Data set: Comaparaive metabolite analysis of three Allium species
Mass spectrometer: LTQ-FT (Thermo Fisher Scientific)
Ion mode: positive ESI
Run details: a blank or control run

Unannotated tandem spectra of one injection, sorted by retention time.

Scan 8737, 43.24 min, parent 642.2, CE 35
|m/z|abundance|
|---|---|
|207.1|131|
|223.0|218|
|267.0|308|
|281.0|113|
|296.9|72|
|341.0|110|
|355.1|819|
|370.9|999|
|429.0|278|
|444.9|391|
|592.7|80|
|614.3|63|
|623.2|85|
|624.3|104|

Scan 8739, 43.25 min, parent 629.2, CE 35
|m/z|abundance|
|---|---|
|223.4|138|
|356.1|251|
|371.0|147|
|371.9|328|
|416.3|141|
|446.1|206|
|502.0|276|
|567.4|157|
|593.6|383|
|597.2|312|
|610.3|594|
|611.3|999|
|613.4|411|
|620.5|152|

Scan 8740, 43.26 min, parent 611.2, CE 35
|m/z|abundance|
|---|---|
|195.2|117|
|236.1|90|
|366.3|147|
|369.2|87|
|397.3|468|
|398.2|935|
|399.2|163|
|436.2|90|
|437.3|116|
|448.2|452|
|449.2|999|
|450.3|174|
|578.3|348|
|579.3|79|

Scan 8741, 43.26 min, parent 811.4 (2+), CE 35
|m/z|abundance|
|---|---|
|666.0|129|
|680.1|425|
|681.0|85|
|722.4|75|
|723.0|63|
|736.6|999|
|737.5|193|
|787.9|89|
|788.6|116|
|793.3|67|
|1065.5|74|
|1164.6|138|
|1165.6|90|
|1221.5|58|

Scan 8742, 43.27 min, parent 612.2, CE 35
|m/z|abundance|
|---|---|
|195.2|91|
|366.1|91|
|367.2|83|
|397.3|291|
|398.3|600|
|399.3|776|
|400.2|91|
|437.2|81|
|438.2|151|
|448.2|132|
|449.3|582|
|450.2|999|
|451.3|132|
|579.2|392|

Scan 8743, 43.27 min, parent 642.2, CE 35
|m/z|abundance|
|---|---|
|207.2|112|
|223.1|178|
|267.1|281|
|281.1|103|
|297.1|80|
|341.0|113|
|355.1|677|
|371.0|999|
|429.1|251|
|444.9|419|
|592.6|85|
|613.3|76|
|623.3|156|
|624.3|85|

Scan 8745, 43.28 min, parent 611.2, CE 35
|m/z|abundance|
|---|---|
|195.1|137|
|236.1|68|
|366.3|135|
|369.2|103|
|397.2|409|
|398.3|999|
|399.3|142|
|436.3|73|
|437.2|114|
|448.2|420|
|449.3|955|
|450.3|147|
|578.3|271|
|579.3|71|

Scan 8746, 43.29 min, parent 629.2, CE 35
|m/z|abundance|
|---|---|
|207.2|232|
|355.4|257|
|356.2|350|
|371.0|583|
|371.8|371|
|415.2|350|
|446.0|380|
|521.0|251|
|593.8|551|
|597.5|395|
|610.5|989|
|611.4|999|
|613.3|470|
|620.8|260|

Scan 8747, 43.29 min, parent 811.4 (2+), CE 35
|m/z|abundance|
|---|---|
|666.1|111|
|680.1|381|
|681.0|108|
|722.4|69|
|723.1|67|
|736.6|999|
|737.6|116|
|788.2|181|
|793.2|67|
|794.0|59|
|801.7|56|
|1065.5|74|
|1164.6|145|
|1165.6|85|

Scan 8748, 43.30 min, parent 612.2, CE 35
|m/z|abundance|
|---|---|
|195.1|103|
|196.1|84|
|366.2|96|
|397.3|270|
|398.2|585|
|399.2|923|
|400.3|133|
|437.2|98|
|438.2|113|
|448.2|151|
|449.3|652|
|450.2|999|
|451.3|114|
|579.3|455|

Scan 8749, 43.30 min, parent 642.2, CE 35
|m/z|abundance|
|---|---|
|207.1|121|
|223.1|242|
|267.1|285|
|281.1|101|
|297.0|83|
|341.1|95|
|355.1|839|
|370.9|999|
|429.0|284|
|445.0|442|
|592.5|79|
|613.2|62|
|623.2|119|
|624.3|72|

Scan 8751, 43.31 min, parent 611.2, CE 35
|m/z|abundance|
|---|---|
|195.1|105|
|365.3|67|
|366.3|98|
|369.2|102|
|397.3|400|
|398.3|929|
|399.3|129|
|436.3|78|
|437.2|135|
|448.2|420|
|449.2|999|
|450.3|128|
|578.3|320|
|579.3|70|

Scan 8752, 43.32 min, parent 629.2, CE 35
|m/z|abundance|
|---|---|
|267.2|482|
|355.1|579|
|356.1|488|
|370.8|640|
|372.0|999|
|416.5|292|
|430.0|348|
|446.1|538|
|501.4|377|
|582.9|500|
|593.4|628|
|610.3|712|
|611.3|752|
|613.7|326|

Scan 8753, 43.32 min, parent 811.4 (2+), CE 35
|m/z|abundance|
|---|---|
|666.0|186|
|680.0|727|
|681.0|156|
|722.7|189|
|736.3|999|
|737.2|838|
|788.2|276|
|793.6|91|
|801.8|98|
|1065.5|81|
|1066.5|68|
|1164.5|257|
|1165.5|149|
|1221.5|94|

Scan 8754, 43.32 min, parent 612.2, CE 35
|m/z|abundance|
|---|---|
|195.1|116|
|366.3|95|
|367.3|114|
|397.3|343|
|398.2|574|
|399.2|779|
|437.2|101|
|438.2|90|
|448.2|170|
|449.2|551|
|450.2|999|
|451.2|109|
|579.4|330|
|580.3|86|

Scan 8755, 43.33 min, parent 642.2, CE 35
|m/z|abundance|
|---|---|
|207.1|122|
|223.1|229|
|267.1|258|
|281.1|126|
|297.0|52|
|341.0|73|
|355.1|712|
|370.9|999|
|429.1|247|
|444.9|430|
|592.6|92|
|613.2|79|
|623.2|124|
|624.2|68|

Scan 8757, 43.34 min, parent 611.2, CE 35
|m/z|abundance|
|---|---|
|195.1|127|
|196.1|62|
|366.3|106|
|369.2|93|
|397.2|429|
|398.2|915|
|399.3|135|
|436.2|74|
|437.1|129|
|448.2|407|
|449.2|999|
|450.2|161|
|578.2|292|
|579.3|69|

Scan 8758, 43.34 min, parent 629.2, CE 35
|m/z|abundance|
|---|---|
|223.1|367|
|355.1|268|
|370.8|255|
|372.0|534|
|429.3|210|
|436.2|242|
|446.1|340|
|591.0|295|
|592.1|231|
|593.9|208|
|610.4|999|
|611.3|828|
|612.6|329|
|613.6|372|

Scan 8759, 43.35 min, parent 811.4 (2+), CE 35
|m/z|abundance|
|---|---|
|666.0|175|
|680.1|669|
|681.0|141|
|722.7|122|
|736.3|750|
|737.1|999|
|788.1|273|
|789.0|95|
|793.6|101|
|801.7|87|
|1065.4|97|
|1164.5|197|
|1165.5|169|
|1221.5|104|

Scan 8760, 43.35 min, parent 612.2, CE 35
|m/z|abundance|
|---|---|
|195.1|118|
|196.2|96|
|366.3|105|
|367.2|102|
|397.3|323|
|398.3|622|
|399.3|731|
|437.2|105|
|438.3|116|
|448.2|169|
|449.2|512|
|450.3|999|
|451.3|135|
|579.3|315|

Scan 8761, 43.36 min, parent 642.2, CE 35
|m/z|abundance|
|---|---|
|207.1|154|
|223.1|195|
|267.1|268|
|281.2|109|
|297.1|64|
|341.2|93|
|355.0|850|
|371.0|999|
|429.1|286|
|444.9|382|
|592.6|82|
|613.3|105|
|623.2|178|
|624.3|71|

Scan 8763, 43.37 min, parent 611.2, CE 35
|m/z|abundance|
|---|---|
|195.1|158|
|236.1|70|
|366.2|109|
|369.2|63|
|397.2|401|
|398.2|958|
|399.3|127|
|436.3|80|
|437.2|137|
|448.2|422|
|449.2|999|
|450.3|120|
|578.2|376|
|579.3|60|

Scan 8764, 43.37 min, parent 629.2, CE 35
|m/z|abundance|
|---|---|
|223.0|203|
|355.2|218|
|371.0|369|
|371.9|574|
|445.7|239|
|567.0|189|
|591.0|210|
|593.5|272|
|605.1|188|
|610.4|999|
|611.4|620|
|612.3|183|
|612.9|186|
|614.0|313|

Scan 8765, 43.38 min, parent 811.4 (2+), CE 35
|m/z|abundance|
|---|---|
|665.8|93|
|666.5|92|
|680.1|486|
|681.0|121|
|722.5|97|
|736.6|999|
|737.5|267|
|788.2|227|
|793.3|64|
|1065.5|66|
|1164.5|182|
|1165.6|97|
|1221.6|85|
|1222.6|59|

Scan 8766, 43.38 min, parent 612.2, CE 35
|m/z|abundance|
|---|---|
|195.1|146|
|366.2|99|
|369.2|88|
|370.2|96|
|397.2|282|
|398.2|632|
|399.2|766|
|437.3|120|
|438.2|131|
|448.2|99|
|449.2|612|
|450.2|999|
|451.3|137|
|579.3|402|

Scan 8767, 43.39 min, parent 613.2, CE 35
|m/z|abundance|
|---|---|
|195.1|80|
|397.2|116|
|398.2|351|
|399.2|374|
|400.3|417|
|437.3|79|
|448.1|999|
|449.2|215|
|450.3|490|
|451.3|638|
|580.2|255|
|581.3|90|
|594.4|134|
|595.4|92|

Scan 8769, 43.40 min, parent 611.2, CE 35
|m/z|abundance|
|---|---|
|195.0|147|
|196.1|74|
|365.4|85|
|366.2|124|
|369.2|86|
|397.3|499|
|398.2|916|
|399.1|123|
|436.2|88|
|437.1|139|
|448.2|371|
|449.2|999|
|450.2|167|
|578.3|376|

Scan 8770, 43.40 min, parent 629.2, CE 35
|m/z|abundance|
|---|---|
|208.1|146|
|223.0|120|
|267.3|100|
|281.0|118|
|356.1|208|
|371.0|224|
|372.0|209|
|413.2|104|
|445.1|145|
|583.6|130|
|593.5|264|
|610.6|999|
|611.5|318|
|613.8|241|

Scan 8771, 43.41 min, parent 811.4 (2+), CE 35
|m/z|abundance|
|---|---|
|666.1|140|
|680.1|542|
|681.1|92|
|722.7|117|
|736.6|999|
|737.5|203|
|788.1|180|
|793.6|93|
|801.7|56|
|1065.5|71|
|1164.5|148|
|1165.6|96|
|1221.5|63|
|1222.6|44|

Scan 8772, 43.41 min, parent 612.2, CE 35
|m/z|abundance|
|---|---|
|195.1|116|
|196.1|84|
|366.3|100|
|367.2|103|
|397.2|331|
|398.2|645|
|399.2|832|
|400.3|118|
|438.3|139|
|448.2|183|
|449.3|663|
|450.2|999|
|451.3|108|
|579.2|404|

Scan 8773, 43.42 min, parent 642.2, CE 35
|m/z|abundance|
|---|---|
|207.1|134|
|223.1|212|
|267.2|291|
|281.1|107|
|297.0|68|
|341.1|99|
|355.1|776|
|370.9|999|
|429.1|265|
|444.9|386|
|592.6|64|
|613.3|89|
|623.2|119|
|624.5|47|

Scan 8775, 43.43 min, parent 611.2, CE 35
|m/z|abundance|
|---|---|
|195.1|109|
|236.0|64|
|366.3|80|
|369.3|82|
|397.2|429|
|398.2|936|
|399.3|147|
|436.2|81|
|437.2|110|
|448.2|406|
|449.2|999|
|450.4|137|
|578.2|355|
|579.4|79|

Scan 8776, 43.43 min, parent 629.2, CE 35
|m/z|abundance|
|---|---|
|223.2|183|
|266.3|145|
|371.1|175|
|372.0|197|
|396.4|189|
|415.5|191|
|515.4|257|
|556.0|191|
|582.7|229|
|593.7|279|
|596.3|256|
|610.3|605|
|611.3|999|
|616.3|160|

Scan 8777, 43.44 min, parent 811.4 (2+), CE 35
|m/z|abundance|
|---|---|
|666.1|123|
|680.1|497|
|681.1|79|
|722.6|102|
|736.6|999|
|737.5|159|
|787.9|125|
|788.6|93|
|793.6|80|
|801.7|82|
|1065.4|65|
|1164.5|158|
|1165.6|118|
|1221.5|68|

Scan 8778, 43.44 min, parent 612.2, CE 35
|m/z|abundance|
|---|---|
|195.1|99|
|196.1|71|
|366.3|96|
|370.3|103|
|397.3|336|
|398.3|559|
|399.3|700|
|437.3|83|
|438.3|102|
|448.2|142|
|449.2|559|
|450.3|999|
|451.3|101|
|579.3|352|

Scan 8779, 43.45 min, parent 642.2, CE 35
|m/z|abundance|
|---|---|
|207.1|131|
|223.0|199|
|267.0|296|
|281.2|116|
|297.0|59|
|341.1|93|
|355.1|764|
|370.9|999|
|429.1|233|
|445.0|398|
|592.6|82|
|613.3|37|
|623.3|84|
|624.3|47|

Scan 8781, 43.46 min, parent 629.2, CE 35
|m/z|abundance|
|---|---|
|223.1|167|
|355.3|170|
|356.3|211|
|371.1|396|
|372.0|280|
|453.3|154|
|502.1|154|
|592.7|167|
|593.6|205|
|610.4|999|
|611.3|472|
|612.6|211|
|613.4|183|
|622.0|230|

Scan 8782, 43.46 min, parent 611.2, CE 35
|m/z|abundance|
|---|---|
|195.0|160|
|236.1|74|
|366.2|122|
|369.2|83|
|397.2|452|
|398.3|999|
|399.3|145|
|436.2|72|
|437.2|139|
|448.2|423|
|449.2|968|
|450.3|210|
|578.2|328|
|593.3|67|

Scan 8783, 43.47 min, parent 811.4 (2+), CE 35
|m/z|abundance|
|---|---|
|665.8|85|
|666.6|71|
|680.1|440|
|681.0|83|
|722.7|99|
|736.6|999|
|737.6|143|
|788.1|175|
|793.3|74|
|802.0|47|
|1065.5|77|
|1164.5|141|
|1165.6|93|
|1221.5|58|

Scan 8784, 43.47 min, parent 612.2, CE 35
|m/z|abundance|
|---|---|
|195.1|86|
|366.2|106|
|367.3|116|
|370.2|92|
|397.2|317|
|398.2|661|
|399.2|812|
|400.2|96|
|438.2|122|
|448.2|156|
|449.2|545|
|450.2|999|
|451.3|135|
|579.2|424|

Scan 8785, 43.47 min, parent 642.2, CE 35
|m/z|abundance|
|---|---|
|207.1|116|
|223.1|217|
|267.1|279|
|281.1|92|
|296.9|55|
|341.0|74|
|355.1|760|
|370.9|999|
|429.0|238|
|445.0|386|
|592.5|65|
|613.2|46|
|623.3|98|
|624.3|40|

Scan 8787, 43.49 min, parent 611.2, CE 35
|m/z|abundance|
|---|---|
|195.1|169|
|196.1|59|
|366.3|118|
|369.2|86|
|397.3|462|
|398.3|999|
|399.3|120|
|436.2|85|
|437.2|128|
|448.2|497|
|449.2|900|
|450.2|172|
|578.2|279|
|579.3|60|

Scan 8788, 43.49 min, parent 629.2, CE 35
|m/z|abundance|
|---|---|
|355.4|293|
|356.3|231|
|370.8|245|
|371.9|315|
|415.3|247|
|416.1|136|
|417.0|157|
|446.1|204|
|583.3|146|
|586.6|157|
|592.4|327|
|610.2|999|
|611.2|884|
|613.4|440|

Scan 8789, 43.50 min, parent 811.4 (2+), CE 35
|m/z|abundance|
|---|---|
|666.1|130|
|680.1|485|
|681.0|67|
|722.3|66|
|723.1|71|
|736.6|999|
|737.6|142|
|788.1|176|
|793.4|53|
|801.7|54|
|1065.5|70|
|1164.5|157|
|1165.6|98|
|1221.6|67|

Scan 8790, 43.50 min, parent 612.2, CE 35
|m/z|abundance|
|---|---|
|195.2|106|
|196.2|94|
|366.3|87|
|397.3|307|
|398.3|626|
|399.3|795|
|400.4|88|
|437.2|109|
|438.2|117|
|448.3|140|
|449.3|574|
|450.2|999|
|451.2|124|
|579.3|398|

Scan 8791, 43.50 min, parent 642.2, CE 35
|m/z|abundance|
|---|---|
|207.1|144|
|223.0|216|
|267.0|275|
|281.2|136|
|296.9|68|
|341.1|63|
|355.0|800|
|371.0|999|
|429.1|322|
|444.9|382|
|592.6|113|
|613.3|90|
|623.3|125|
|624.4|76|

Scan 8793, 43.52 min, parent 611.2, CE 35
|m/z|abundance|
|---|---|
|195.1|111|
|366.3|118|
|368.3|56|
|369.3|86|
|397.3|477|
|398.3|999|
|399.3|143|
|436.3|74|
|437.3|132|
|448.2|472|
|449.2|967|
|450.2|165|
|578.3|340|
|579.4|71|

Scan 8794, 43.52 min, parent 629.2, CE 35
|m/z|abundance|
|---|---|
|355.2|274|
|356.1|187|
|371.0|340|
|372.1|275|
|382.5|172|
|399.8|210|
|415.4|346|
|446.1|351|
|549.0|370|
|585.7|190|
|593.5|351|
|597.1|177|
|610.5|999|
|611.3|415|

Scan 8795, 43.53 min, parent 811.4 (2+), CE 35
|m/z|abundance|
|---|---|
|666.1|173|
|680.1|679|
|680.9|146|
|722.7|158|
|727.9|77|
|736.3|750|
|737.0|999|
|788.2|203|
|793.4|98|
|801.7|96|
|1065.5|110|
|1164.5|185|
|1165.6|151|
|1221.6|84|

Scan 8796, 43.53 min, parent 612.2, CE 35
|m/z|abundance|
|---|---|
|195.1|108|
|196.1|94|
|367.3|106|
|397.3|378|
|398.3|602|
|399.2|954|
|400.3|93|
|437.2|100|
|438.2|147|
|448.2|145|
|449.2|591|
|450.2|999|
|451.2|140|
|579.2|391|

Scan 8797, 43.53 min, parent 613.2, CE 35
|m/z|abundance|
|---|---|
|367.2|99|
|397.3|150|
|398.3|559|
|399.3|604|
|400.3|521|
|438.3|150|
|439.3|93|
|448.2|999|
|449.2|244|
|450.2|652|
|451.3|774|
|452.4|98|
|580.4|321|
|595.3|130|

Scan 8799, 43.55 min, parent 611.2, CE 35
|m/z|abundance|
|---|---|
|195.1|155|
|196.1|75|
|365.2|70|
|366.3|132|
|369.3|84|
|397.2|464|
|398.2|980|
|399.2|134|
|437.2|124|
|448.2|469|
|449.2|999|
|450.2|168|
|578.3|373|
|579.4|82|

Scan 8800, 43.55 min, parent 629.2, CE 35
|m/z|abundance|
|---|---|
|223.2|240|
|342.1|262|
|355.1|285|
|356.1|272|
|371.0|244|
|372.0|314|
|416.2|282|
|463.3|286|
|583.1|235|
|593.4|573|
|600.3|328|
|610.5|999|
|611.3|619|
|613.3|256|

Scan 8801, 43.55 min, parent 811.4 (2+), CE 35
|m/z|abundance|
|---|---|
|666.0|197|
|680.1|686|
|681.0|161|
|722.7|227|
|736.3|809|
|737.0|999|
|788.2|300|
|793.5|102|
|801.8|79|
|1065.5|100|
|1164.6|246|
|1165.6|140|
|1221.6|91|
|1222.6|70|

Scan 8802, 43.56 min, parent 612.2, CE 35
|m/z|abundance|
|---|---|
|195.1|101|
|196.1|85|
|367.3|117|
|397.3|314|
|398.2|604|
|399.2|838|
|400.2|92|
|437.2|109|
|438.2|135|
|448.1|136|
|449.2|661|
|450.2|999|
|451.3|128|
|579.2|304|

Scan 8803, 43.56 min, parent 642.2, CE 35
|m/z|abundance|
|---|---|
|191.1|38|
|207.1|118|
|223.1|209|
|267.0|242|
|281.1|97|
|297.0|66|
|341.1|85|
|355.1|794|
|371.0|999|
|429.0|220|
|445.0|423|
|592.9|63|
|613.2|50|
|623.3|81|

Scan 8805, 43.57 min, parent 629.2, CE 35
|m/z|abundance|
|---|---|
|208.2|105|
|224.0|145|
|354.9|141|
|371.0|233|
|372.1|443|
|385.3|111|
|415.4|138|
|446.1|230|
|515.5|105|
|593.3|184|
|596.8|126|
|610.3|501|
|611.3|999|
|612.2|164|

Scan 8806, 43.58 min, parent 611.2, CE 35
|m/z|abundance|
|---|---|
|195.2|142|
|196.1|64|
|366.3|152|
|368.3|75|
|397.3|444|
|398.3|999|
|399.3|197|
|436.2|73|
|437.3|168|
|448.2|453|
|449.2|946|
|450.3|130|
|578.3|374|
|579.3|83|

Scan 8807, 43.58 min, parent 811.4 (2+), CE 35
|m/z|abundance|
|---|---|
|666.0|99|
|679.8|277|
|680.5|326|
|722.4|99|
|723.2|82|
|736.6|999|
|737.5|168|
|787.9|74|
|788.6|105|
|793.2|63|
|1065.4|68|
|1164.6|165|
|1165.6|91|
|1221.6|65|

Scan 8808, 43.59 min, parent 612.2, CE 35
|m/z|abundance|
|---|---|
|195.1|126|
|367.2|90|
|370.3|84|
|397.3|284|
|398.3|556|
|399.2|819|
|400.3|111|
|437.2|116|
|438.2|108|
|448.3|147|
|449.2|553|
|450.2|999|
|451.2|135|
|579.3|417|

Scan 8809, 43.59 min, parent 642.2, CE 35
|m/z|abundance|
|---|---|
|207.0|145|
|223.1|207|
|267.0|295|
|281.1|88|
|297.0|76|
|341.0|101|
|355.0|860|
|371.0|999|
|429.2|313|
|444.9|395|
|592.8|85|
|613.3|84|
|623.3|204|
|624.4|63|

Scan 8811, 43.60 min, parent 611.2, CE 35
|m/z|abundance|
|---|---|
|195.1|140|
|236.2|75|
|366.2|115|
|368.2|76|
|369.2|95|
|397.3|466|
|398.2|999|
|399.2|162|
|436.2|77|
|437.2|127|
|448.2|524|
|449.2|982|
|450.3|181|
|578.4|335|

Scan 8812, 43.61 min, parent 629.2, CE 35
|m/z|abundance|
|---|---|
|329.1|146|
|355.0|131|
|356.1|218|
|370.9|239|
|372.0|253|
|415.4|135|
|446.1|148|
|545.3|133|
|569.2|218|
|583.1|214|
|593.4|256|
|610.6|999|
|611.5|443|
|612.8|251|

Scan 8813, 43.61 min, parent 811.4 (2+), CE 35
|m/z|abundance|
|---|---|
|666.0|125|
|679.9|288|
|680.6|293|
|722.6|128|
|736.6|999|
|737.5|194|
|788.1|201|
|789.0|61|
|793.3|102|
|801.7|58|
|1065.5|62|
|1164.5|165|
|1165.6|98|
|1221.6|80|

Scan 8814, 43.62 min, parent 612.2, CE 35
|m/z|abundance|
|---|---|
|195.1|95|
|196.1|88|
|367.2|109|
|370.2|95|
|397.2|280|
|398.3|578|
|399.3|797|
|400.4|97|
|438.2|145|
|448.3|143|
|449.3|628|
|450.3|999|
|451.3|113|
|579.3|331|

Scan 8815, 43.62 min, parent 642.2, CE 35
|m/z|abundance|
|---|---|
|207.1|126|
|223.1|203|
|267.0|338|
|281.1|122|
|297.0|76|
|341.1|99|
|355.2|849|
|370.9|999|
|429.0|257|
|445.0|395|
|592.6|68|
|613.3|58|
|623.3|149|
|624.4|54|

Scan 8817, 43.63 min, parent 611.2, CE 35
|m/z|abundance|
|---|---|
|195.1|135|
|236.1|60|
|366.2|111|
|369.2|97|
|397.3|471|
|398.3|999|
|399.2|126|
|436.2|63|
|437.2|150|
|448.2|418|
|449.2|895|
|450.3|190|
|578.3|349|
|579.4|70|

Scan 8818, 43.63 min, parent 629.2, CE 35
|m/z|abundance|
|---|---|
|223.0|231|
|355.2|447|
|356.2|293|
|370.9|321|
|372.0|332|
|446.0|476|
|568.1|282|
|583.4|234|
|585.4|295|
|593.6|309|
|597.5|347|
|610.5|999|
|611.4|952|
|613.6|282|

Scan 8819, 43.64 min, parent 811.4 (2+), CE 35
|m/z|abundance|
|---|---|
|665.8|95|
|666.5|88|
|680.1|550|
|681.0|118|
|722.6|123|
|736.6|999|
|737.5|220|
|787.8|114|
|788.5|122|
|793.2|75|
|1065.4|67|
|1164.5|161|
|1165.6|94|
|1221.5|84|

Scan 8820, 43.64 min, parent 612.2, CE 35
|m/z|abundance|
|---|---|
|195.1|118|
|196.1|89|
|366.3|102|
|367.3|109|
|370.2|121|
|397.2|300|
|398.2|590|
|399.3|769|
|438.3|110|
|448.2|147|
|449.2|577|
|450.2|999|
|451.3|128|
|579.2|416|

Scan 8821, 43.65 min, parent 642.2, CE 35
|m/z|abundance|
|---|---|
|207.1|129|
|223.1|211|
|267.0|279|
|281.0|118|
|296.9|84|
|341.0|96|
|355.1|730|
|370.9|999|
|429.1|258|
|445.0|432|
|592.6|81|
|613.2|72|
|623.2|103|
|624.4|90|

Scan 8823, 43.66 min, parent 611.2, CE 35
|m/z|abundance|
|---|---|
|195.1|142|
|236.1|70|
|365.3|73|
|366.2|97|
|369.1|97|
|397.2|424|
|398.2|999|
|399.3|145|
|436.1|79|
|437.2|160|
|448.2|425|
|449.2|991|
|450.2|157|
|578.2|303|

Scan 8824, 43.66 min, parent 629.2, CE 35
|m/z|abundance|
|---|---|
|207.2|250|
|356.2|194|
|371.0|166|
|372.1|274|
|414.2|264|
|415.1|140|
|445.6|137|
|446.2|152|
|532.6|176|
|568.5|137|
|585.3|136|
|593.4|313|
|610.6|999|
|611.5|749|

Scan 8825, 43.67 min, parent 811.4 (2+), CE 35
|m/z|abundance|
|---|---|
|665.9|100|
|680.1|498|
|681.0|111|
|722.7|159|
|736.6|999|
|737.5|182|
|787.9|77|
|788.5|88|
|793.2|67|
|801.8|74|
|1065.5|87|
|1164.5|185|
|1165.6|111|
|1221.6|64|

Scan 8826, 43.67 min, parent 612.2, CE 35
|m/z|abundance|
|---|---|
|195.0|120|
|366.3|97|
|370.3|103|
|397.2|296|
|398.3|629|
|399.3|841|
|400.4|96|
|437.1|115|
|438.2|133|
|448.2|146|
|449.2|620|
|450.3|999|
|451.3|131|
|579.3|391|

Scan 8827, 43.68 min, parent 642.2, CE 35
|m/z|abundance|
|---|---|
|207.2|109|
|223.1|224|
|267.0|265|
|281.1|112|
|297.0|74|
|341.0|85|
|355.1|768|
|370.9|999|
|429.1|285|
|444.9|370|
|592.5|64|
|613.3|67|
|623.2|146|
|624.3|89|

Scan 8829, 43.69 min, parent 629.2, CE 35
|m/z|abundance|
|---|---|
|355.0|197|
|356.1|301|
|370.9|196|
|372.0|351|
|446.0|318|
|571.0|180|
|593.3|185|
|594.0|236|
|597.2|179|
|600.5|185|
|610.5|999|
|611.4|496|
|613.8|242|
|628.9|189|

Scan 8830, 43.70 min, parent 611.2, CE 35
|m/z|abundance|
|---|---|
|195.0|100|
|236.2|77|
|366.3|138|
|369.3|91|
|397.2|420|
|398.3|999|
|399.4|104|
|436.2|78|
|437.2|96|
|448.2|395|
|449.2|930|
|450.3|186|
|578.3|320|
|579.3|87|

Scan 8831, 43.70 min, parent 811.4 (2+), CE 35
|m/z|abundance|
|---|---|
|665.8|77|
|666.5|86|
|680.1|483|
|681.0|102|
|722.7|124|
|736.6|999|
|737.6|176|
|788.1|192|
|793.7|81|
|1065.5|82|
|1164.5|165|
|1165.5|93|
|1221.6|56|
|1222.6|57|

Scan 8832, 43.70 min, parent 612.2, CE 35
|m/z|abundance|
|---|---|
|195.0|112|
|366.2|109|
|367.2|103|
|370.4|96|
|397.3|292|
|398.3|616|
|399.3|926|
|400.3|105|
|438.2|130|
|448.2|147|
|449.3|594|
|450.3|999|
|451.2|146|
|579.3|354|

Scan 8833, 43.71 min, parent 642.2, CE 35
|m/z|abundance|
|---|---|
|207.1|124|
|223.1|177|
|267.1|285|
|281.2|104|
|297.0|85|
|341.1|84|
|355.0|766|
|371.0|999|
|429.1|280|
|445.0|368|
|592.9|53|
|613.2|72|
|623.3|162|
|624.3|81|

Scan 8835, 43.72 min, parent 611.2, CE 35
|m/z|abundance|
|---|---|
|195.1|137|
|196.0|66|
|366.2|139|
|369.2|133|
|397.2|459|
|398.3|978|
|399.3|161|
|436.2|61|
|437.2|131|
|448.2|419|
|449.2|999|
|450.2|149|
|578.3|261|
|579.3|63|

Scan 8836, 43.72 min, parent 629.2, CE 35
|m/z|abundance|
|---|---|
|223.1|194|
|303.4|162|
|355.1|251|
|356.1|181|
|371.0|577|
|371.9|627|
|416.6|218|
|445.5|256|
|513.1|187|
|582.9|294|
|597.1|225|
|605.9|167|
|610.4|619|
|611.3|999|

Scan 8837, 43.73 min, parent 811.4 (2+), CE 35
|m/z|abundance|
|---|---|
|666.2|101|
|680.1|462|
|681.0|79|
|722.7|131|
|736.6|999|
|737.5|143|
|788.1|149|
|789.0|74|
|793.4|65|
|801.7|56|
|1065.5|71|
|1164.6|140|
|1165.6|109|
|1221.6|56|

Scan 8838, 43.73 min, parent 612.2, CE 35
|m/z|abundance|
|---|---|
|195.2|144|
|366.3|113|
|367.2|112|
|370.2|101|
|397.2|317|
|398.2|681|
|399.2|894|
|438.2|123|
|448.2|164|
|449.2|552|
|450.2|999|
|451.3|120|
|579.2|371|
|580.3|92|

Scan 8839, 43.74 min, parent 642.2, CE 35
|m/z|abundance|
|---|---|
|207.1|142|
|223.1|219|
|267.0|268|
|281.2|116|
|297.0|53|
|341.1|73|
|355.1|778|
|370.9|999|
|429.0|207|
|445.1|356|
|592.6|78|
|613.3|52|
|623.3|99|
|624.4|50|

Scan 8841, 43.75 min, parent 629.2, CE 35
|m/z|abundance|
|---|---|
|224.0|133|
|267.1|143|
|268.3|133|
|371.2|317|
|372.0|365|
|445.6|268|
|544.6|187|
|586.5|218|
|592.8|209|
|593.5|503|
|608.3|142|
|610.6|834|
|611.4|999|
|617.0|128|

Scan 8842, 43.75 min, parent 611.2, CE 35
|m/z|abundance|
|---|---|
|195.0|150|
|365.2|75|
|366.3|132|
|369.2|105|
|397.2|469|
|398.2|995|
|399.3|199|
|436.2|80|
|437.1|158|
|448.3|509|
|449.2|999|
|450.2|147|
|578.3|353|
|579.3|84|

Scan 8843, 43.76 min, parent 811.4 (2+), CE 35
|m/z|abundance|
|---|---|
|666.1|141|
|680.1|484|
|681.1|68|
|722.4|84|
|723.2|81|
|736.6|999|
|737.5|181|
|787.9|96|
|788.6|91|
|793.2|106|
|1065.5|79|
|1164.5|179|
|1165.5|132|
|1221.6|77|

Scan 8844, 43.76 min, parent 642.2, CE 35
|m/z|abundance|
|---|---|
|207.1|120|
|223.1|238|
|267.0|281|
|281.2|115|
|296.9|87|
|341.0|111|
|355.1|765|
|370.9|999|
|429.2|311|
|444.9|341|
|592.6|80|
|613.2|96|
|623.3|173|
|624.3|89|

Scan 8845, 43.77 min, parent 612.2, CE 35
|m/z|abundance|
|---|---|
|195.1|129|
|196.1|99|
|367.3|121|
|369.2|113|
|397.2|323|
|398.3|635|
|399.2|785|
|437.2|105|
|438.1|186|
|448.2|195|
|449.2|605|
|450.2|999|
|451.2|141|
|579.3|410|
